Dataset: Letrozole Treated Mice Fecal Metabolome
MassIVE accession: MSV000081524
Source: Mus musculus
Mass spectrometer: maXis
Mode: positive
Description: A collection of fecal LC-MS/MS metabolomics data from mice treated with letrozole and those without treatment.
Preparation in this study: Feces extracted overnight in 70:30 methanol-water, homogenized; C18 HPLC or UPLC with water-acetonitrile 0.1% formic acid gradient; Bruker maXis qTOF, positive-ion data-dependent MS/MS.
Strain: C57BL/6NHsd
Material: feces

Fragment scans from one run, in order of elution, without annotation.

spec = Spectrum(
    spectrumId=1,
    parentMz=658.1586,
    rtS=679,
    mzs=[117.087,157.119,175.129,233.171,375.234,389.250,433.272,505.334,607.401,621.422],
    intensities=[0.92,0.57,1.00,0.87,0.36,0.42,0.47,0.47,0.51,0.55]
)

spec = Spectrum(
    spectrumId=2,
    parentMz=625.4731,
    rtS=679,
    mzs=[117.086,124.117,283.178,331.204,337.101,447.292,479.299,563.369,621.436,625.477],
    intensities=[0.16,0.12,0.14,0.17,0.15,0.17,0.13,0.30,0.15,1.00]
)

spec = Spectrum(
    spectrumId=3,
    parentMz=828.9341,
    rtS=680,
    mzs=[99.075,115.072,117.087,157.118,159.134,175.130,195.143,215.162,233.172,302.195],
    intensities=[0.19,0.22,0.89,0.35,0.20,1.00,0.19,0.19,0.49,0.17]
)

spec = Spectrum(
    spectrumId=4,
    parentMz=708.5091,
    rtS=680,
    mzs=[115.072,117.088,157.119,175.131,233.171,365.133,366.138,447.288,505.328,695.455],
    intensities=[0.05,0.08,0.10,0.07,0.05,1.00,0.22,0.04,0.04,0.04]
)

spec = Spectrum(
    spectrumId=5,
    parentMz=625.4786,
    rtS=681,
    mzs=[157.117,175.112,175.133,226.951,261.145,279.227,389.246,446.279,621.418,625.483],
    intensities=[0.13,0.09,0.13,0.09,0.16,0.10,0.10,0.10,0.14,1.00]
)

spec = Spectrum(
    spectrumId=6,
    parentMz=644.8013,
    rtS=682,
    mzs=[117.086,175.130,186.121,215.143,233.174,389.250,447.291,505.334,563.377,621.415],
    intensities=[0.70,0.68,0.41,0.37,0.75,0.76,1.00,0.65,0.54,0.50]
)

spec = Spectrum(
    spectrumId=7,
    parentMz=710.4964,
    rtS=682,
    mzs=[115.072,117.087,118.089,157.119,175.129,233.174,337.097,365.134,366.138,447.293],
    intensities=[0.07,0.19,0.05,0.06,0.17,0.12,0.05,1.00,0.17,0.05]
)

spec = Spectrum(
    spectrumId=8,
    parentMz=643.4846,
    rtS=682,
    mzs=[117.086,157.120,175.130,233.172,291.213,389.252,447.294,505.333,563.378,621.421],
    intensities=[0.76,0.45,1.00,0.59,0.50,0.61,0.65,0.66,0.62,0.54]
)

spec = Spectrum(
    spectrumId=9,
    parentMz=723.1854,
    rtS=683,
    mzs=[87.039,115.072,117.087,157.120,175.130,186.123,215.144,233.172,291.214,505.331],
    intensities=[0.23,0.45,0.99,0.39,1.00,0.29,0.22,0.78,0.35,0.27]
)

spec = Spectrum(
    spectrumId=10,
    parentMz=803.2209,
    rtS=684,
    mzs=[117.087,157.118,175.131,233.172,234.176,291.221,563.381,795.543,801.241,803.227],
    intensities=[0.80,0.70,1.00,0.74,0.27,0.33,0.33,0.34,0.33,0.46]
)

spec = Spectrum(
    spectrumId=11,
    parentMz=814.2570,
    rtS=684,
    mzs=[99.074,115.075,117.088,133.082,157.118,159.138,175.130,233.172,311.289,365.128],
    intensities=[0.33,0.25,1.00,0.21,0.82,0.28,0.78,0.63,0.20,0.23]
)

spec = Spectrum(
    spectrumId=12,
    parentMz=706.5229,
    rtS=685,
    mzs=[115.072,117.088,157.118,175.130,233.171,365.133,366.137,447.291,563.371,621.416],
    intensities=[0.07,0.11,0.07,0.14,0.11,1.00,0.22,0.05,0.05,0.05]
)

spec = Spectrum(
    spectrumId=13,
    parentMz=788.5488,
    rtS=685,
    mzs=[117.087,157.118,159.139,175.128,233.172,291.216,445.230,549.356,679.454,788.541],
    intensities=[1.00,0.73,0.22,0.39,0.61,0.30,0.27,0.21,0.18,0.17]
)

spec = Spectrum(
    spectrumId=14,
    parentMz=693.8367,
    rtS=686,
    mzs=[117.086,157.119,175.130,186.121,233.173,409.264,447.288,477.305,651.430,679.460],
    intensities=[0.46,0.75,1.00,0.24,0.63,0.28,0.28,0.22,0.25,0.36]
)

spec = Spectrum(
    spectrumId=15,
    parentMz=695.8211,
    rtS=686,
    mzs=[99.076,115.073,117.087,157.119,175.130,186.121,226.947,233.173,447.292,621.418],
    intensities=[0.28,0.41,0.67,0.30,1.00,0.40,0.44,0.89,0.32,0.29]
)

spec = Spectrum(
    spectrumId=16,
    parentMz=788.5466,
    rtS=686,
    mzs=[115.072,117.086,157.118,175.131,233.173,235.159,259.170,273.186,291.214,445.231],
    intensities=[0.36,0.54,0.62,1.00,0.66,0.27,0.24,0.24,0.48,0.24]
)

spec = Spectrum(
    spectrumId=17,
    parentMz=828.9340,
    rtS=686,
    mzs=[108.079,115.071,117.086,157.119,175.131,233.172,291.214,430.913,655.426,804.535],
    intensities=[0.19,0.30,0.68,0.43,1.00,0.40,0.30,0.19,0.21,0.20]
)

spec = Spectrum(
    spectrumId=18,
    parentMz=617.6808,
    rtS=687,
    mzs=[117.088,175.130,191.131,233.173,289.163,297.185,349.261,489.661,537.320,615.493],
    intensities=[1.00,0.50,0.36,0.58,0.31,0.30,0.31,0.37,0.31,0.62]
)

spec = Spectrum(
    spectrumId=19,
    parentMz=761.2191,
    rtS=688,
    mzs=[117.088,157.120,175.130,233.171,438.285,445.235,447.295,679.460,741.157,757.533],
    intensities=[1.00,0.23,0.81,0.48,0.37,0.42,0.32,0.28,0.25,0.26]
)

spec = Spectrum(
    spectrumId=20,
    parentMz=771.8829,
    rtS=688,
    mzs=[115.072,117.086,157.120,175.129,233.173,291.214,362.934,463.284,679.468,770.189],
    intensities=[0.31,0.77,0.44,1.00,0.79,0.42,0.25,0.24,0.25,0.28]
)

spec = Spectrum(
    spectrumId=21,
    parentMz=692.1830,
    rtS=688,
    mzs=[115.073,117.087,157.120,175.131,186.120,206.136,233.173,291.214,447.298,535.348],
    intensities=[0.50,0.74,0.73,1.00,0.33,0.31,0.87,0.42,0.30,0.31]
)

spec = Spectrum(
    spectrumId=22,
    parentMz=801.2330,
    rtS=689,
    mzs=[99.075,115.071,117.087,157.120,175.129,176.131,186.122,233.171,291.215,349.258],
    intensities=[0.19,0.34,0.61,0.65,0.96,0.20,0.19,1.00,0.20,0.19]
)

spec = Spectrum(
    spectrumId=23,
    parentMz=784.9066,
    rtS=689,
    mzs=[115.071,117.087,157.121,175.131,215.161,233.173,234.175,291.219,407.299,445.230],
    intensities=[0.22,0.75,0.18,0.46,0.26,1.00,0.19,0.20,0.17,0.19]
)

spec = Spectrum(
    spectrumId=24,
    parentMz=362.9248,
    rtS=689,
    mzs=[90.972,105.029,163.071,212.103,236.097,243.090],
    intensities=[0.12,1.00,0.36,0.08,0.06,0.11]
)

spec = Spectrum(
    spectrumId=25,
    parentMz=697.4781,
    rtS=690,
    mzs=[99.075,115.073,172.106,175.130,233.171,291.209,447.290,505.336,563.374,679.462],
    intensities=[0.50,0.43,0.34,0.97,1.00,0.34,0.48,0.37,0.46,0.36]
)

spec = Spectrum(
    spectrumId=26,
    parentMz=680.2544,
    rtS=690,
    mzs=[337.102,338.107,365.134,366.139,367.136],
    intensities=[0.47,0.10,1.00,0.22,0.03]
)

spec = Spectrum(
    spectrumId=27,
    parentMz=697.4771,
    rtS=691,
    mzs=[117.088,157.121,175.131,233.172,419.258,477.298,535.342,563.376,621.411,679.456],
    intensities=[0.81,1.00,0.48,0.87,0.60,0.61,0.58,0.48,0.58,0.62]
)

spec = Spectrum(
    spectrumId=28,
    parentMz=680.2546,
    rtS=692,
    mzs=[337.103,338.107,365.134,366.138,367.140],
    intensities=[0.43,0.10,1.00,0.25,0.02]
)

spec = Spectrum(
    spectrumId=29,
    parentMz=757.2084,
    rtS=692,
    mzs=[117.087,157.118,159.133,175.130,215.140,233.174,291.214,337.106,349.253,445.231],
    intensities=[1.00,0.35,0.24,0.71,0.19,0.24,0.21,0.21,0.23,0.48]
)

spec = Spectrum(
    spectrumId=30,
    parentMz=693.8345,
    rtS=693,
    mzs=[115.073,117.087,157.119,175.131,233.172,291.216,447.294,505.336,621.419,679.457],
    intensities=[0.33,0.70,0.54,1.00,0.73,0.36,0.37,0.35,0.31,0.34]
)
